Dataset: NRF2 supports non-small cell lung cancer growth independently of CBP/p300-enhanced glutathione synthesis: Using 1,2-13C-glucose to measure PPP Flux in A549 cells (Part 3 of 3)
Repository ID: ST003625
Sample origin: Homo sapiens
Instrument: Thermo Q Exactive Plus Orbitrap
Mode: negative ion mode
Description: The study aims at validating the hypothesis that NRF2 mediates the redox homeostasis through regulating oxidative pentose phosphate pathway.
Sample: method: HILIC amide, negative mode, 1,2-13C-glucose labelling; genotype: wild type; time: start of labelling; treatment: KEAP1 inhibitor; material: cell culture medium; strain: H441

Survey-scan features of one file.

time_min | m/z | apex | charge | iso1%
2.67 | 175.062 | 1.7e5 | - | -
2.67 | 90.009 | 1.5e5 | - | -
2.67 | 162.066 | 1.2e5 | - | -
2.67 | 146.071 | 1.1e5 | - | -
2.67 | 160.051 | 9.4e4 | - | -
2.67 | 210.078 | 9.3e4 | - | -
2.67 | 184.062 | 8.3e4 | - | -
2.67 | 121.040 | 8.2e4 | - | -
2.67 | 110.043 | 8.1e4 | - | -
2.67 | 91.029 | 1.1e6 | - | -
2.67 | 124.050 | 7.8e5 | - | -
2.67 | 104.024 | 1.9e5 | - | -
2.67 | 67.029 | 9.8e4 | - | -
2.67 | 65.997 | 8.6e4 | - | -
2.67 | 200.094 | 8.6e4 | - | -
2.67 | 213.089 | 7.3e4 | - | -
2.68 | 248.846 | 1.6e5 | - | -
2.69 | 61.971 | 8.1e4 | - | -
2.69 | 127.000 | 6.3e5 | - | -
2.69 | 171.077 | 8.3e4 | - | -
2.70 | 298.070 | 9.4e4 | - | -
2.70 | 106.036 | 9.3e4 | - | -
2.70 | 215.067 | 4.7e5 | - | -
2.70 | 325.089 | 2.2e5 | 1 | 16
2.71 | 151.025 | 3.1e5 | - | -
2.71 | 124.050 | 1.1e6 | - | -
2.71 | 145.051 | 7.9e5 | - | -
2.71 | 134.071 | 2.7e5 | - | -
2.71 | 107.024 | 2.6e5 | - | -
2.71 | 104.024 | 2.2e5 | - | -
2.71 | 177.077 | 2.0e5 | - | -
2.71 | 108.019 | 1.9e5 | - | -
2.71 | 66.009 | 1.7e5 | - | -
2.71 | 103.039 | 1.7e5 | - | -
2.71 | 249.097 | 1.4e5 | - | -
2.71 | 106.075 | 1.0e5 | - | -
2.71 | 106.036 | 9.9e4 | - | -
2.71 | 80.024 | 9.6e4 | - | -
2.71 | 60.031 | 7.7e4 | - | -
2.72 | 120.056 | 5.8e5 | - | -
2.72 | 68.013 | 5.8e5 | - | -
2.72 | 131.035 | 4.2e5 | - | -
2.72 | 97.039 | 3.4e5 | - | -
2.72 | 138.066 | 2.0e5 | - | -
2.72 | 178.061 | 1.5e5 | - | -
2.72 | 65.997 | 1.2e5 | - | -
2.72 | 161.082 | 1.2e5 | - | -
2.72 | 216.089 | 1.0e5 | - | -
2.72 | 106.005 | 1.0e5 | - | -
2.72 | 140.045 | 7.2e4 | - | -
2.74 | 172.097 | 1.1e5 | - | -
2.75 | 135.970 | 4.1e5 | - | -
2.77 | 249.100 | 1.4e5 | - | -
2.77 | 120.056 | 1.1e6 | - | -
2.77 | 92.024 | 1.0e6 | - | -
2.77 | 122.035 | 5.4e5 | - | -
2.77 | 82.029 | 5.3e5 | - | -
2.77 | 123.055 | 5.1e5 | 1 | 7
2.77 | 104.024 | 4.3e5 | - | -
2.77 | 138.066 | 3.2e5 | - | -
2.77 | 66.009 | 2.7e5 | - | -
2.77 | 67.029 | 2.3e5 | - | -
2.77 | 65.997 | 2.0e5 | - | -
2.78 | 62.003 | 7.4e4 | - | -
2.79 | 127.000 | 7.5e5 | 1 | 4
2.79 | 90.009 | 3.5e5 | - | -
2.79 | 117.019 | 1.5e5 | - | -
2.79 | 155.035 | 1.2e5 | - | -
2.79 | 143.035 | 1.1e5 | - | -
2.79 | 237.089 | 1.1e5 | - | -
2.79 | 79.029 | 8.1e4 | - | -
2.80 | 140.985 | 4.6e5 | - | -
2.80 | 188.971 | 2.3e5 | - | -
2.80 | 125.899 | 8.0e4 | - | -
2.80 | 225.113 | 1.9e5 | 1 | 14
2.80 | 100.932 | 1.7e5 | - | -
2.80 | 91.002 | 7.8e4 | - | -
2.81 | 248.956 | 7.5e4 | - | -
2.84 | 105.045 | 8.0e5 | 1 | 12
2.84 | 123.055 | 7.1e5 | - | -
2.84 | 116.024 | 6.8e5 | - | -
2.84 | 134.071 | 3.8e5 | - | -
2.84 | 146.071 | 3.3e5 | - | -
2.84 | 121.040 | 3.2e5 | - | -
2.84 | 172.062 | 3.1e5 | - | -
2.84 | 90.009 | 3.1e5 | - | -
2.84 | 108.019 | 2.9e5 | - | -
2.84 | 210.078 | 2.6e5 | - | -
2.84 | 190.073 | 2.5e5 | - | -
2.84 | 161.082 | 2.4e5 | - | -
2.84 | 225.089 | 2.3e5 | - | -
2.84 | 156.056 | 1.9e5 | - | -
2.84 | 146.035 | 1.7e5 | - | -
2.84 | 169.051 | 1.7e5 | - | -
2.84 | 155.035 | 1.7e5 | - | -
2.84 | 117.019 | 1.7e5 | - | -
2.84 | 173.046 | 1.7e5 | - | -
2.84 | 174.078 | 1.5e5 | - | -
2.84 | 133.059 | 1.4e5 | - | -
2.84 | 146.054 | 1.4e5 | - | -
2.84 | 93.008 | 1.4e5 | - | -
2.84 | 106.075 | 1.4e5 | - | -
2.84 | 237.089 | 1.3e5 | - | -
2.84 | 120.019 | 1.3e5 | - | -
2.84 | 143.035 | 1.2e5 | - | -
2.84 | 191.093 | 1.1e5 | - | -
2.84 | 191.057 | 1.1e5 | - | -
2.84 | 230.104 | 1.0e5 | - | -
2.84 | 180.077 | 1.0e5 | - | -
2.84 | 224.094 | 1.0e5 | - | -
2.84 | 200.057 | 9.7e4 | - | -
2.84 | 111.055 | 9.7e4 | - | -
2.84 | 188.094 | 9.7e4 | - | -
2.84 | 227.105 | 9.7e4 | - | -
2.84 | 243.100 | 9.4e4 | - | -
2.84 | 239.105 | 8.8e4 | - | -
2.84 | 169.061 | 8.7e4 | - | -
2.84 | 199.073 | 8.7e4 | - | -
2.84 | 211.073 | 8.6e4 | - | -
2.84 | 182.046 | 8.5e4 | - | -
2.84 | 159.030 | 8.0e4 | - | -
2.84 | 226.073 | 7.3e4 | - | -
2.84 | 160.070 | 7.3e4 | - | -
2.84 | 223.073 | 7.2e4 | - | -
2.84 | 242.104 | 7.2e4 | - | -
2.84 | 107.037 | 1.8e5 | - | -
2.86 | 241.084 | 7.2e4 | - | -
2.87 | 131.035 | 9.2e5 | - | -
2.87 | 163.062 | 9.2e5 | 1 | 7
2.87 | 157.051 | 9.1e5 | - | -
2.87 | 171.067 | 9.0e5 | 1 | 8
2.87 | 148.051 | 9.0e5 | 1 | 7
2.87 | 120.056 | 8.2e5 | 1 | 8
2.87 | 118.040 | 7.9e5 | 1 | 6
2.87 | 159.067 | 7.2e5 | - | -
2.87 | 134.035 | 6.6e5 | 1 | 10
2.87 | 133.051 | 6.3e5 | 1 | 6
2.87 | 186.078 | 5.7e5 | - | -
2.87 | 150.066 | 5.0e5 | - | -
2.87 | 175.062 | 4.8e5 | 1 | 6
2.87 | 107.024 | 4.6e5 | - | -
2.87 | 144.056 | 4.1e5 | 1 | 10
2.87 | 147.067 | 4.1e5 | - | -
2.87 | 198.078 | 3.7e5 | - | -
2.87 | 149.046 | 3.6e5 | - | -
2.87 | 173.082 | 3.3e5 | - | -
2.87 | 177.077 | 3.2e5 | - | -
2.87 | 162.066 | 3.1e5 | - | -
2.87 | 189.077 | 2.4e5 | - | -
2.87 | 202.073 | 2.4e5 | - | -
2.87 | 187.062 | 2.4e5 | - | -
2.87 | 160.051 | 2.3e5 | - | -
2.87 | 96.055 | 2.2e5 | - | -
2.87 | 161.046 | 2.1e5 | - | -
2.87 | 183.067 | 2.1e5 | - | -
2.87 | 108.055 | 2.1e5 | - | -
2.87 | 184.062 | 2.1e5 | - | -
2.87 | 185.082 | 2.0e5 | - | -
2.87 | 178.061 | 2.0e5 | - | -
2.87 | 142.040 | 1.9e5 | - | -
2.87 | 200.094 | 1.8e5 | - | -
2.87 | 164.046 | 1.6e5 | - | -
2.87 | 133.040 | 1.6e5 | - | -
2.87 | 160.062 | 1.5e5 | - | -
2.87 | 214.073 | 1.5e5 | - | -
2.87 | 216.089 | 1.5e5 | - | -
2.87 | 89.013 | 1.5e5 | - | -
2.87 | 213.089 | 1.4e5 | - | -
2.87 | 201.078 | 1.3e5 | - | -
2.87 | 81.045 | 1.2e5 | - | -
2.87 | 158.046 | 1.2e5 | - | -
2.87 | 228.089 | 1.2e5 | - | -
2.87 | 166.061 | 1.2e5 | - | -
2.87 | 152.046 | 1.1e5 | - | -
2.87 | 174.066 | 1.1e5 | - | -
2.87 | 196.062 | 1.1e5 | - | -
2.87 | 193.072 | 1.0e5 | - | -
2.87 | 204.089 | 1.0e5 | - | -
2.87 | 158.071 | 1.0e5 | - | -
2.87 | 164.082 | 9.5e4 | - | -
2.87 | 115.029 | 9.5e4 | - | -
2.87 | 140.045 | 9.5e4 | - | -
2.87 | 119.060 | 9.4e4 | - | -
2.87 | 162.078 | 9.3e4 | - | -
2.87 | 165.077 | 8.9e4 | - | -
2.87 | 203.093 | 8.0e4 | - | -
2.87 | 115.050 | 7.4e4 | - | -
2.87 | 137.046 | 7.4e4 | - | -
2.87 | 199.062 | 7.4e4 | - | -
2.87 | 219.088 | 7.1e4 | - | -
2.87 | 68.013 | 1.0e6 | - | -
2.87 | 97.039 | 5.5e5 | - | -
2.87 | 104.024 | 3.8e5 | - | -
2.87 | 65.997 | 1.8e5 | - | -
2.87 | 67.029 | 1.6e5 | - | -
2.87 | 248.846 | 1.4e5 | - | -
2.87 | 80.024 | 1.3e5 | - | -
2.87 | 155.035 | 1.2e5 | - | -
2.87 | 194.973 | 1.1e5 | - | -
2.87 | 86.023 | 9.2e4 | - | -
